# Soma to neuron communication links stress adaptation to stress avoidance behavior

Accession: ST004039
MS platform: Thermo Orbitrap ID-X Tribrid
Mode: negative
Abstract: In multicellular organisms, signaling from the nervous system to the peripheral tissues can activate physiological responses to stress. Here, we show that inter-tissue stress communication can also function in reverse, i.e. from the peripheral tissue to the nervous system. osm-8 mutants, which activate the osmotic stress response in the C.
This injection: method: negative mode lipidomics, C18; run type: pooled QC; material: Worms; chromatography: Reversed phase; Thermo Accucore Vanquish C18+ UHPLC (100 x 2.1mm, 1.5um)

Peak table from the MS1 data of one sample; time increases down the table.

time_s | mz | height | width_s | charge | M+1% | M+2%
764 | 685.5618 | 1.1e5 | 6 | - | - | -
764 | 321.1918 | 4.7e4 | 46 | - | - | -
766 | 848.5415 | 1.3e5 | 8 | 1 | 57 | -
767 | 821.6382 | 5.6e4 | 6 | - | - | -
767 | 860.5415 | 4.7e4 | 6 | - | - | -
769 | 543.4629 | 3.2e5 | 9 | 1 | 38 | -
769 | 894.6219 | 2.3e5 | 11 | 1 | 52 | -
769 | 432.2318 | 7.6e4 | 44 | - | - | -
769 | 647.4889 | 4.8e4 | 11 | - | - | -
769 | 820.5961 | 4.7e4 | 14 | - | - | -
769 | 339.2173 | 4.6e4 | 73 | - | - | -
769 | 373.2593 | 4.6e4 | 15 | - | - | -
769 | 325.3111 | 4.4e4 | 64 | - | - | -
769 | 309.1343 | 4.4e4 | 21 | - | - | -
770 | 339.1446 | 8.8e4 | 594 | - | - | -
770 | 300.1532 | 5.5e4 | 90 | - | - | -
770 | 559.2758 | 5.2e4 | 104 | - | - | -
770 | 405.2490 | 4.7e4 | 154 | - | - | -
770 | 415.1606 | 4.4e4 | 20 | - | - | -
772 | 788.5438 | 3.5e5 | 11 | 1 | 41 | -
772 | 722.5126 | 1.6e5 | 8 | - | - | -
772 | 363.2021 | 1.3e5 | 572 | - | - | -
772 | 457.3168 | 4.8e4 | 61 | - | - | -
773 | 810.5260 | 2.8e5 | 11 | 1 | 51 | -
773 | 685.5043 | 1.2e5 | 12 | 1 | 56 | -
773 | 473.3996 | 5.7e4 | 9 | - | - | -
773 | 346.1585 | 5.5e4 | 70 | - | - | -
773 | 563.3073 | 4.8e4 | 30 | - | - | -
775 | 663.5335 | 1.9e5 | 9 | 1 | 54 | -
775 | 769.5803 | 1.5e5 | 9 | 1 | 45 | -
775 | 705.3163 | 1.2e5 | 27 | - | - | -
775 | 1458.0548 | 9.9e4 | 6 | 1 | 100 | -
775 | 787.5388 | 9.8e4 | 6 | - | - | -
775 | 627.5555 | 9.7e4 | 8 | - | - | -
775 | 773.6140 | 8.6e4 | 8 | 1 | 59 | -
775 | 741.5492 | 8.3e4 | 8 | - | - | -
775 | 591.3385 | 5.8e4 | 187 | - | - | -
775 | 267.1601 | 5.1e4 | 148 | - | - | -
775 | 289.9982 | 4.5e4 | 38 | - | - | -
776 | 645.2953 | 1.0e5 | 26 | - | - | -
776 | 760.5497 | 8.9e4 | 20 | 1 | 61 | -
776 | 749.5927 | 7.8e4 | 8 | - | - | -
776 | 772.5092 | 7.5e4 | 6 | - | - | -
776 | 748.5278 | 7.0e4 | 6 | - | - | -
776 | 491.2130 | 5.3e4 | 44 | - | - | -
778 | 736.5281 | 2.0e5 | 8 | 1 | 47 | -
778 | 850.5957 | 2.0e5 | 9 | 1 | 50 | -
778 | 760.5277 | 1.9e5 | 8 | 1 | 49 | -
778 | 815.6611 | 1.9e5 | 9 | 1 | 53 | -
778 | 309.2798 | 4.4e4 | 53 | - | - | -
779 | 615.4840 | 1.0e5 | 8 | - | - | -
779 | 365.2671 | 6.4e4 | 40 | - | - | -
779 | 465.2339 | 5.5e4 | 43 | - | - | -
779 | 437.2389 | 5.1e4 | 20 | - | - | -
781 | 819.6221 | 3.1e5 | 9 | 1 | 56 | -
781 | 938.6091 | 2.4e5 | 8 | 1 | 46 | -
781 | 759.5532 | 8.4e4 | 8 | - | - | -
781 | 499.3274 | 5.0e4 | 27 | - | - | -
782 | 784.5120 | 1.2e5 | 8 | - | - | -
782 | 792.5755 | 1.2e5 | 8 | 1 | 57 | -
782 | 513.3068 | 4.5e4 | 18 | - | - | -
784 | 746.5330 | 1.0e5 | 8 | 1 | 47 | -
784 | 685.5619 | 7.8e4 | 6 | - | - | -
784 | 900.5933 | 7.2e4 | 9 | - | - | -
784 | 743.5421 | 6.0e4 | 8 | - | - | -
784 | 587.3070 | 4.9e4 | 14 | - | - | -
784 | 810.5645 | 4.8e4 | 6 | - | - | -
784 | 439.3789 | 4.3e4 | 32 | - | - | -
785 | 842.5904 | 7.1e4 | 9 | - | - | -
787 | 772.5491 | 2.8e5 | 11 | 1 | 45 | -
787 | 780.5540 | 1.1e5 | 9 | - | - | -
787 | 1488.1006 | 1.1e5 | 8 | 1 | 81 | -
787 | 744.5527 | 4.6e4 | 8 | - | - | -
788 | 880.6058 | 1.6e5 | 11 | - | - | -
788 | 806.5691 | 1.5e5 | 8 | - | - | -
788 | 646.2963 | 5.0e4 | 11 | - | - | -
790 | 495.4779 | 2.4e5 | 9 | 1 | 29 | -
790 | 359.2436 | 5.8e4 | 563 | - | - | -
790 | 577.3228 | 5.2e4 | 70 | - | - | -
791 | 844.5533 | 6.7e4 | 12 | - | - | -
791 | 257.2396 | 4.8e4 | 78 | - | - | -
791 | 409.3320 | 4.8e4 | 35 | - | - | -
791 | 409.2956 | 4.7e4 | 37 | - | - | -
793 | 718.3141 | 2.1e5 | 9 | 1 | 32 | -
793 | 706.3184 | 6.6e4 | 18 | - | - | -
793 | 844.5634 | 5.5e4 | 9 | - | - | -
793 | 300.1532 | 5.4e4 | 120 | - | - | -
793 | 416.2004 | 4.8e4 | 37 | - | - | -
794 | 926.6092 | 2.9e5 | 20 | 1 | 54 | -
794 | 847.5811 | 7.2e4 | 15 | - | - | -
796 | 527.5042 | 3.4e5 | 9 | 1 | 43 | -
796 | 766.5383 | 1.1e5 | 12 | 1 | 56 | -
796 | 710.5120 | 6.7e4 | 6 | - | - | -
796 | 461.3117 | 4.5e4 | 17 | - | - | -
796 | 469.2439 | 4.3e4 | 79 | - | - | -
798 | 685.5044 | 2.0e5 | 14 | - | - | -
798 | 699.5776 | 1.9e5 | 8 | 1 | 48 | -
799 | 859.6504 | 2.2e5 | 9 | 1 | 64 | -
799 | 822.5259 | 9.1e4 | 9 | - | - | -
801 | 928.6156 | 4.6e4 | 15 | - | - | -
801 | 357.1187 | 4.5e4 | 15 | - | - | -
802 | 774.5637 | 6.4e4 | 15 | - | - | -
804 | 389.1449 | 5.0e4 | 43 | - | - | -
805 | 851.6483 | 2.7e5 | 11 | 1 | 52 | -
805 | 449.3608 | 1.2e5 | 9 | - | - | -
805 | 619.4427 | 7.4e4 | 6 | - | - | -
805 | 441.2127 | 5.9e4 | 248 | - | - | -
807 | 543.4628 | 2.9e5 | 9 | 1 | 38 | -
807 | 727.5276 | 2.0e5 | 11 | - | - | -
807 | 635.4890 | 6.1e4 | 14 | - | - | -
807 | 393.2126 | 5.0e4 | 199 | - | - | -
807 | 367.1759 | 5.0e4 | 64 | - | - | -
807 | 517.2288 | 4.9e4 | 78 | - | - | -
807 | 337.2361 | 4.6e4 | 23 | - | - | -
807 | 509.2601 | 4.3e4 | 61 | - | - | -
807 | 288.1169 | 4.3e4 | 24 | - | - | -
808 | 852.6113 | 3.6e5 | 11 | 1 | 53 | 19
808 | 894.6218 | 1.5e5 | 11 | 1 | 61 | -
808 | 860.5411 | 1.2e5 | 8 | 1 | 52 | -
808 | 806.5905 | 6.2e4 | 8 | - | - | -
808 | 845.6357 | 4.6e4 | 8 | - | - | -
810 | 748.5493 | 5.2e4 | 6 | - | - | -
811 | 437.3056 | 1.2e5 | 8 | - | - | -
811 | 395.1919 | 4.8e4 | 32 | - | - | -
811 | 453.2336 | 4.7e4 | 14 | - | - | -
813 | 596.5257 | 2.6e5 | 8 | 1 | 48 | -
813 | 772.5490 | 2.5e5 | 11 | 1 | 56 | -
813 | 782.5697 | 2.4e5 | 9 | 1 | 48 | -
813 | 736.5282 | 2.3e5 | 11 | 1 | 52 | -
813 | 673.5044 | 1.7e5 | 30 | 1 | 58 | -
813 | 792.5539 | 1.5e5 | 12 | 1 | 47 | -
813 | 698.5124 | 9.1e4 | 9 | - | - | -
813 | 365.2671 | 7.1e4 | 26 | - | - | -
813 | 798.5645 | 5.7e4 | 8 | - | - | -
814 | 836.5414 | 1.3e5 | 9 | 1 | 56 | -
814 | 729.6246 | 8.2e4 | 6 | - | - | -
816 | 900.5938 | 4.8e4 | 6 | - | - | -
817 | 906.6217 | 3.2e5 | 9 | 1 | 53 | 21
817 | 628.5523 | 1.9e5 | 9 | 1 | 50 | -
817 | 848.5413 | 1.5e5 | 9 | 1 | 51 | -
817 | 744.5547 | 1.3e5 | 17 | 1 | 46 | -
819 | 699.5199 | 3.1e5 | 8 | - | - | -
819 | 810.5644 | 2.6e5 | 9 | 1 | 56 | -
819 | 723.5198 | 1.2e5 | 11 | - | - | -
819 | 952.6246 | 1.0e5 | 11 | 1 | 60 | -
820 | 566.5150 | 1.4e5 | 9 | - | - | -
820 | 453.4311 | 9.4e4 | 9 | - | - | -
820 | 686.2695 | 8.1e4 | 6 | - | - | -
820 | 847.5810 | 4.4e4 | 9 | - | - | -
822 | 626.5361 | 2.6e5 | 9 | 1 | 38 | -
822 | 762.5435 | 2.0e5 | 11 | - | - | -
822 | 712.5258 | 6.8e4 | 12 | - | - | -
823 | 774.5435 | 1.8e5 | 9 | 1 | 57 | -
825 | 964.6244 | 1.6e5 | 9 | 1 | 52 | -
826 | 661.5045 | 1.2e5 | 9 | - | - | -
826 | 688.5286 | 5.9e4 | 8 | - | - | -
826 | 446.2472 | 5.1e4 | 21 | - | - | -
826 | 281.1030 | 4.7e4 | 116 | - | - | -
826 | 474.2862 | 4.6e4 | 23 | - | - | -
826 | 759.5167 | 4.4e4 | 6 | - | - | -
828 | 830.5309 | 3.5e5 | 9 | 1 | 58 | -
828 | 690.5072 | 3.3e5 | 9 | 1 | 45 | -
828 | 662.5114 | 1.1e5 | 9 | - | - | -
828 | 376.1691 | 6.7e4 | 94 | - | - | -
828 | 543.3536 | 5.4e4 | 12 | - | - | -
829 | 939.6643 | 1.8e5 | 9 | 1 | 50 | -
829 | 1498.0658 | 1.5e5 | 8 | 1 | 101 | -
829 | 1466.0594 | 1.2e5 | 6 | 1 | 99 | -
829 | 575.3072 | 7.9e4 | 120 | - | - | -
829 | 531.3173 | 7.0e4 | 119 | - | - | -
829 | 605.3177 | 6.0e4 | 9 | - | - | -
829 | 409.2955 | 5.5e4 | 30 | - | - | -
829 | 325.2747 | 5.3e4 | 93 | - | - | -
829 | 467.3738 | 5.0e4 | 40 | - | - | -
829 | 439.3790 | 4.6e4 | 33 | - | - | -
831 | 383.1707 | 7.9e4 | 37 | - | - | -
831 | 455.3376 | 6.3e4 | 32 | - | - | -
831 | 711.5200 | 6.1e4 | 15 | - | - | -
831 | 459.2960 | 6.0e4 | 24 | - | - | -
831 | 349.1864 | 5.6e4 | 87 | - | - | -
831 | 623.4888 | 4.8e4 | 21 | - | - | -
833 | 417.2127 | 2.7e5 | 789 | - | - | -
833 | 433.2076 | 2.2e5 | 205 | - | - | -
833 | 799.5294 | 9.5e4 | 15 | - | - | -
833 | 395.3163 | 6.7e4 | 469 | - | - | -
833 | 545.2600 | 6.6e4 | 58 | - | - | -
833 | 800.5796 | 6.4e4 | 9 | - | - | -
833 | 476.2578 | 5.5e4 | 12 | - | - | -
833 | 559.3485 | 5.1e4 | 27 | - | - | -
833 | 448.2267 | 5.0e4 | 29 | - | - | -
833 | 478.2374 | 4.9e4 | 23 | - | - | -
833 | 573.2915 | 4.9e4 | 76 | - | - | -
834 | 545.4572 | 2.1e5 | 11 | 1 | 38 | -
834 | 629.4994 | 1.5e5 | 8 | - | - | -
834 | 367.2486 | 7.6e4 | 29 | - | - | -
834 | 403.2698 | 7.1e4 | 120 | - | - | -
834 | 515.3222 | 7.0e4 | 40 | - | - | -
834 | 513.2701 | 6.8e4 | 37 | - | - | -
834 | 416.2369 | 5.5e4 | 24 | - | - | -
834 | 411.2385 | 5.0e4 | 37 | - | - | -
834 | 543.2808 | 5.0e4 | 24 | - | - | -
834 | 397.2955 | 4.7e4 | 55 | - | - | -
834 | 483.3688 | 4.6e4 | 64 | - | - | -
834 | 557.3326 | 4.5e4 | 14 | - | - | -
836 | 1460.0695 | 3.0e5 | 9 | 1 | 91 | 37
836 | 1486.0855 | 2.8e5 | 8 | 1 | 83 | 44
836 | 824.5415 | 2.7e5 | 14 | 1 | 58 | -
836 | 1434.0541 | 9.5e4 | 9 | 1 | 97 | -
836 | 773.5715 | 8.4e4 | 8 | - | - | -
836 | 475.2908 | 7.3e4 | 195 | - | - | -
836 | 409.3319 | 5.9e4 | 74 | - | - | -
836 | 589.3227 | 5.7e4 | 26 | - | - | -
836 | 473.2025 | 5.4e4 | 94 | - | - | -
836 | 716.5640 | 5.2e4 | 8 | - | - | -
836 | 459.1869 | 5.2e4 | 21 | - | - | -
836 | 575.3434 | 5.0e4 | 38 | - | - | -
836 | 573.3278 | 4.9e4 | 21 | - | - | -
837 | 798.5638 | 1.9e5 | 11 | 1 | 51 | -
837 | 1490.1166 | 9.6e4 | 9 | 1 | 92 | -
837 | 429.2855 | 7.3e4 | 30 | - | - | -
837 | 507.2444 | 5.7e4 | 128 | - | - | -
837 | 577.2862 | 5.4e4 | 34 | - | - | -
837 | 483.3322 | 5.4e4 | 17 | - | - | -
837 | 471.3324 | 5.3e4 | 49 | - | - | -
837 | 290.1325 | 4.8e4 | 55 | - | - | -
837 | 383.3163 | 4.7e4 | 56 | - | - | -
837 | 404.2368 | 4.3e4 | 23 | - | - | -
839 | 772.5489 | 3.7e5 | 9 | 1 | 48 | -
839 | 774.5649 | 2.3e5 | 8 | 1 | 48 | -
839 | 798.5258 | 1.7e5 | 17 | - | - | -
840 | 302.1653 | 4.0e5 | 14 | 1 | 21 | 13
840 | 803.6273 | 2.0e5 | 9 | 1 | 46 | -
840 | 790.4049 | 1.5e5 | 11 | 1 | 55 | -
840 | 914.6092 | 1.1e5 | 11 | 1 | 69 | -
840 | 701.5300 | 6.6e4 | 24 | - | - | -
840 | 340.2934 | 6.2e4 | 341 | - | - | -
840 | 802.5593 | 5.8e4 | 8 | - | - | -
842 | 457.2440 | 1.1e5 | 32 | - | - | -
842 | 762.5436 | 5.8e4 | 12 | - | - | -
842 | 497.3845 | 5.0e4 | 18 | - | - | -
842 | 258.1426 | 4.9e4 | 43 | - | - | -
842 | 331.2125 | 4.4e4 | 15 | - | - | -
842 | 297.0977 | 4.4e4 | 75 | - | - | -
843 | 727.4097 | 3.8e5 | 14 | 1 | 58 | 28
843 | 812.5800 | 1.1e5 | 8 | 1 | 50 | -
845 | 303.1629 | 3.6e5 | 14 | 1 | 15 | -
845 | 598.5412 | 8.0e4 | 6 | - | - | -
846 | 926.6092 | 3.2e5 | 9 | 1 | 55 | 15
848 | 847.5807 | 7.9e4 | 11 | - | - | -
848 | 830.5914 | 6.9e4 | 8 | - | - | -
848 | 712.5279 | 5.4e4 | 14 | - | - | -
849 | 736.5281 | 2.2e5 | 14 | 1 | 58 | -
849 | 615.5201 | 1.5e5 | 8 | - | - | -
849 | 738.5446 | 1.3e5 | 9 | 1 | 64 | -
849 | 519.3171 | 5.1e4 | 46 | - | - | -
849 | 254.2205 | 5.0e4 | 52 | - | - | -
851 | 704.5230 | 1.2e5 | 9 | 1 | 55 | -
851 | 808.5847 | 1.1e5 | 8 | 1 | 43 | -
851 | 764.5596 | 7.0e4 | 6 | - | - | -
851 | 314.0098 | 6.2e4 | 68 | - | - | -
851 | 784.5849 | 4.3e4 | 6 | - | - | -
852 | 848.5410 | 1.3e5 | 8 | - | - | -
852 | 683.5822 | 5.8e4 | 6 | - | - | -
852 | 715.5278 | 5.1e4 | 8 | - | - | -
854 | 832.5467 | 2.1e5 | 8 | 1 | 37 | -
854 | 653.5721 | 8.3e4 | 8 | - | - | -
854 | 559.2758 | 4.4e4 | 14 | - | - | -
855 | 597.4917 | 1.4e5 | 8 | - | - | -
855 | 759.5534 | 5.3e4 | 6 | - | - | -
857 | 915.6406 | 2.1e5 | 11 | 1 | 58 | -
857 | 621.4734 | 5.4e4 | 8 | - | - | -
857 | 367.1758 | 4.3e4 | 37 | - | - | -
857 | 288.1168 | 4.3e4 | 23 | - | - | -
858 | 816.6198 | 2.0e5 | 9 | 1 | 52 | -
858 | 727.5452 | 6.7e4 | 6 | - | - | -
858 | 836.6132 | 5.5e4 | 11 | - | - | -
858 | 289.9981 | 5.1e4 | 96 | - | - | -
860 | 806.5910 | 9.5e4 | 9 | - | - | -
860 | 688.5724 | 8.2e4 | 6 | - | - | -
860 | 1492.1528 | 5.4e4 | 6 | - | - | -
860 | 850.5569 | 5.3e4 | 12 | - | - | -
861 | 685.5621 | 2.8e5 | 8 | 1 | 38 | -
861 | 798.5261 | 1.3e5 | 9 | - | - | -
861 | 828.5750 | 9.1e4 | 14 | 1 | 50 | -
861 | 337.2360 | 6.1e4 | 24 | - | - | -
861 | 531.2444 | 5.4e4 | 132 | - | - | -
861 | 373.2592 | 4.7e4 | 43 | - | - | -
863 | 774.5642 | 3.5e5 | 9 | 1 | 37 | -
863 | 894.6214 | 2.9e5 | 9 | 1 | 59 | -
863 | 675.5329 | 2.5e5 | 9 | 1 | 45 | -
863 | 661.5045 | 2.3e5 | 15 | 1 | 50 | -
863 | 761.5929 | 1.6e5 | 8 | 1 | 48 | -
863 | 415.1605 | 5.0e4 | 41 | - | - | -
864 | 764.5589 | 1.9e5 | 8 | 1 | 51 | -
864 | 862.5564 | 8.9e4 | 6 | - | - | -
864 | 915.6122 | 6.2e4 | 8 | - | - | -
864 | 591.3384 | 5.5e4 | 84 | - | - | -
866 | 896.6373 | 2.0e5 | 9 | 1 | 75 | -
866 | 685.5043 | 1.3e5 | 8 | - | - | -
866 | 675.4756 | 1.0e5 | 8 | 1 | 42 | -
866 | 854.6266 | 9.3e4 | 6 | - | - | -
866 | 914.6089 | 6.3e4 | 11 | - | - | -
866 | 545.3327 | 4.5e4 | 26 | - | - | -
868 | 313.0783 | 2.3e5 | 8 | - | - | -
868 | 702.4948 | 1.8e5 | 9 | 1 | 52 | -
868 | 686.5114 | 1.6e5 | 8 | - | - | -
868 | 642.5674 | 1.4e5 | 8 | - | - | -
868 | 806.5310 | 1.1e5 | 6 | - | - | -
868 | 493.4621 | 1.0e5 | 15 | - | - | -
868 | 940.6241 | 9.8e4 | 15 | 1 | 91 | -
868 | 761.5350 | 9.4e4 | 8 | - | - | -
868 | 297.0470 | 6.7e4 | 6 | - | - | -
868 | 305.1240 | 5.2e4 | 208 | - | - | -
869 | 798.5644 | 1.1e5 | 9 | - | - | -
871 | 738.5434 | 2.7e5 | 11 | 1 | 32 | -
871 | 551.2707 | 5.1e4 | 6 | - | - | -
871 | 376.2054 | 5.0e4 | 38 | - | - | -
872 | 824.5413 | 4.0e5 | 9 | 1 | 53 | -
872 | 754.5382 | 2.3e5 | 8 | 1 | 50 | -
872 | 1486.0849 | 1.9e5 | 6 | 1 | 94 | -
872 | 549.2914 | 8.9e4 | 14 | - | - | -
872 | 908.6375 | 6.5e4 | 8 | - | - | -
872 | 280.2362 | 5.2e4 | 184 | - | - | -
872 | 281.1757 | 5.0e4 | 9 | - | - | -
872 | 357.2642 | 5.0e4 | 11 | - | - | -
872 | 509.2600 | 4.7e4 | 18 | - | - | -
872 | 389.2541 | 4.4e4 | 17 | - | - | -
874 | 762.5431 | 1.9e5 | 9 | 1 | 55 | -
874 | 812.5787 | 1.0e5 | 8 | - | - | -
874 | 346.1585 | 5.7e4 | 231 | - | - | -
874 | 513.3065 | 5.5e4 | 26 | - | - | -
874 | 427.3425 | 4.6e4 | 24 | - | - | -
874 | 448.2266 | 4.5e4 | 58 | - | - | -
874 | 327.1083 | 4.3e4 | 35 | - | - | -
874 | 491.2130 | 4.3e4 | 17 | - | - | -
875 | 848.6457 | 1.8e5 | 8 | 1 | 52 | -
875 | 1474.0856 | 1.6e5 | 9 | 1 | 103 | -
875 | 473.2835 | 1.4e5 | 50 | 1 | 39 | -
875 | 623.4890 | 1.2e5 | 12 | - | - | -
877 | 685.5982 | 3.6e5 | 8 | 1 | 50 | -
877 | 1462.0854 | 2.2e5 | 6 | 1 | 94 | -
877 | 419.2283 | 2.0e5 | 123 | - | - | -
877 | 491.2494 | 1.3e5 | 62 | - | - | -
877 | 842.6276 | 1.1e5 | 6 | 1 | 62 | -
877 | 868.5675 | 1.1e5 | 6 | - | - | -
877 | 529.3015 | 7.2e4 | 117 | - | - | -
877 | 947.6666 | 6.6e4 | 6 | - | - | -
877 | 387.2748 | 6.6e4 | 35 | - | - | -
877 | 455.2646 | 6.6e4 | 76 | - | - | -
877 | 395.1918 | 6.4e4 | 50 | - | - | -
877 | 543.2808 | 6.3e4 | 68 | - | - | -
877 | 549.2549 | 6.2e4 | 49 | - | - | -
877 | 401.2904 | 5.6e4 | 15 | - | - | -
877 | 589.2861 | 5.1e4 | 15 | - | - | -
877 | 302.1690 | 5.0e4 | 27 | - | - | -
877 | 323.1498 | 4.9e4 | 140 | - | - | -
877 | 457.3166 | 4.7e4 | 40 | - | - | -
878 | 820.6063 | 3.9e5 | 9 | 1 | 46 | -
878 | 884.6373 | 1.0e5 | 9 | - | - | -
878 | 455.2283 | 6.7e4 | 116 | - | - | -
878 | 575.3435 | 6.3e4 | 76 | - | - | -
878 | 409.2956 | 6.1e4 | 44 | - | - | -
878 | 404.2003 | 5.9e4 | 134 | - | - | -
878 | 476.2579 | 4.4e4 | 38 | - | - | -
878 | 295.1549 | 4.3e4 | 23 | - | - | -
880 | 830.6272 | 1.4e5 | 6 | 1 | 44 | -
880 | 772.5850 | 1.2e5 | 9 | 1 | 45 | -
880 | 353.1966 | 7.1e4 | 172 | - | - | -
880 | 816.5749 | 6.9e4 | 8 | - | - | -
880 | 349.1864 | 4.9e4 | 105 | - | - | -
880 | 267.1600 | 4.7e4 | 49 | - | - | -
880 | 513.2701 | 4.5e4 | 18 | - | - | -
880 | 490.2735 | 4.5e4 | 12 | - | - | -
881 | 832.5480 | 1.4e5 | 5 | - | - | -
881 | 309.1706 | 8.3e4 | 288 | - | - | -
881 | 649.5043 | 6.2e4 | 14 | - | - | -
883 | 731.5698 | 1.3e5 | 9 | 1 | 44 | -
883 | 784.5839 | 1.2e5 | 14 | - | - | -
883 | 455.3375 | 5.7e4 | 81 | - | - | -
883 | 559.3484 | 5.2e4 | 33 | - | - | -
883 | 270.2154 | 4.6e4 | 27 | - | - | -
884 | 780.5538 | 3.1e5 | 8 | 1 | 55 | 17
884 | 478.2373 | 5.1e4 | 56 | - | - | -
884 | 469.2440 | 4.7e4 | 20 | - | - | -
884 | 801.5277 | 4.3e4 | 8 | - | - | -
884 | 439.3789 | 4.3e4 | 11 | - | - | -
886 | 844.6060 | 1.8e5 | 11 | 1 | 60 | -
886 | 638.5081 | 6.0e4 | 12 | - | - | -
886 | 455.3736 | 4.9e4 | 15 | - | - | -
886 | 920.6373 | 4.7e4 | 9 | - | - | -
886 | 402.2211 | 4.6e4 | 23 | - | - | -
887 | 725.5357 | 4.0e5 | 12 | - | - | -
889 | 861.5966 | 1.2e5 | 14 | 1 | 61 | -
889 | 834.5780 | 6.7e4 | 11 | - | - | -
889 | 270.2518 | 5.8e4 | 6 | - | - | -
889 | 896.6375 | 5.7e4 | 6 | - | - | -
890 | 688.5270 | 3.0e5 | 8 | 1 | 44 | -
890 | 740.5599 | 2.0e5 | 11 | 1 | 55 | -
890 | 699.5208 | 1.6e5 | 14 | - | - | -
890 | 642.5677 | 1.4e5 | 8 | - | - | -
